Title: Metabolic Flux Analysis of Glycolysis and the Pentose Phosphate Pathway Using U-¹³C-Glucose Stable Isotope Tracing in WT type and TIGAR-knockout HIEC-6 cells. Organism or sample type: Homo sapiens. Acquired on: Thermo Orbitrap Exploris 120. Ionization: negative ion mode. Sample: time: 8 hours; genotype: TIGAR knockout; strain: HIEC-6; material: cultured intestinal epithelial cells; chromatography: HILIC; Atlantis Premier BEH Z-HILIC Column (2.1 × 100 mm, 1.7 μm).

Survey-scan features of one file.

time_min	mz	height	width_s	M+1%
4.68	141.017	4.4e6	2	-
4.70	141.017	5.1e6	1	-
4.71	194.906	1.1e7	4	-
4.72	116.929	1.0e7	5	-
4.72	141.017	5.1e6	5	-
4.73	278.981	2.6e6	2	4
4.73	179.056	4.9e6	2	7
4.76	216.099	1.0e8	3	9
4.76	198.088	1.2e7	3	9
4.76	455.187	6.4e6	2	19
4.76	154.099	2.8e6	3	7
4.76	172.109	1.9e6	2	-
4.76	378.152	7.1e6	2	16
4.76	489.125	4.6e6	2	18
4.76	384.172	4.1e6	2	10
4.77	316.024	1.6e7	3	5
4.78	158.939	2.8e6	9	-
4.79	116.929	1.0e7	2	-
4.80	141.017	4.7e6	1	-
4.81	194.906	1.4e7	7	-
4.81	116.929	1.3e7	3	-
4.82	141.017	4.8e6	2	-
4.86	116.929	1.2e7	4	-
4.86	141.017	4.6e6	3	-
4.90	141.017	4.3e6	5	-
4.92	116.929	1.2e7	3	-
4.95	194.906	1.2e7	5	-
4.98	116.929	1.1e7	1	-
4.98	141.017	3.6e6	2	-
4.98	134.895	3.1e6	1	-
4.99	116.929	1.1e7	1	-
5.02	116.929	1.3e7	4	-
5.05	214.049	3.8e7	2	0
5.05	313.974	7.5e6	2	2
5.05	215.052	2.1e6	2	3
5.07	141.017	2.6e6	1	-
5.07	194.906	1.6e7	17	0
5.07	195.906	2.6e6	30	-
5.08	116.929	1.3e7	1	-
5.09	116.929	1.3e7	2	-
5.09	141.017	3.0e6	1	-
5.11	141.017	3.0e6	3	-
5.13	234.976	3.7e6	38	5
5.16	201.025	2.2e6	20	-
5.21	306.077	3.3e6	3	12
5.21	116.929	1.2e7	2	-
5.21	216.854	2.2e6	12	-
5.25	116.929	1.2e7	2	-
5.26	194.906	1.3e7	4	-
5.26	116.929	1.1e7	1	-
5.26	134.895	4.0e6	1	-
5.28	116.929	1.1e7	1	-
5.29	540.054	5.1e6	3	17
5.29	545.071	3.0e6	3	12
5.30	100.934	3.8e6	1	-
5.30	128.035	2.6e6	1	-
5.30	102.056	4.2e6	1	-
5.30	99.926	1.9e6	1	-
5.31	148.053	1.7e7	1	9
5.31	116.928	5.0e6	2	-
5.31	231.099	2.1e6	2	12
5.32	147.049	8.1e6	2	7
5.32	115.921	5.2e6	2	-
5.32	227.961	5.2e6	3	7
5.32	101.934	3.4e6	2	7
5.32	349.019	1.9e6	2	9
5.33	146.046	1.4e8	2	0
5.33	183.971	3.9e7	3	0
5.33	128.035	3.7e7	2	8
5.33	100.934	3.2e7	2	-
5.33	102.056	2.6e7	2	-
5.33	245.971	1.4e7	3	6
5.33	165.960	1.2e7	3	6
5.33	147.049	8.8e6	2	10
5.33	103.059	6.4e6	2	-
5.33	150.059	4.7e6	1	-
5.33	315.081	4.7e6	2	17
5.33	184.971	4.2e6	3	10
5.33	139.981	3.9e6	2	-
5.33	102.949	3.5e6	2	-
5.33	99.926	3.4e6	1	6
5.33	350.016	2.8e6	2	9
5.33	184.974	2.6e6	3	16
5.33	317.088	2.4e6	2	25
5.33	181.976	2.1e6	1	9
5.33	151.063	1.9e6	2	-
5.33	273.038	6.5e6	2	8
5.33	202.079	2.3e6	3	15
5.33	203.087	1.9e6	2	-
5.34	99.926	2.6e6	2	-
5.35	100.934	2.3e7	1	-
5.35	132.030	4.3e6	2	7
5.35	116.929	8.8e6	2	-
5.37	116.929	1.0e7	1	-
5.38	116.929	1.3e7	2	-
5.39	194.906	1.9e7	8	-
5.39	195.906	3.2e6	13	9
5.40	201.025	2.1e6	11	-
5.40	116.929	1.3e7	2	0
5.42	134.895	4.3e6	2	-
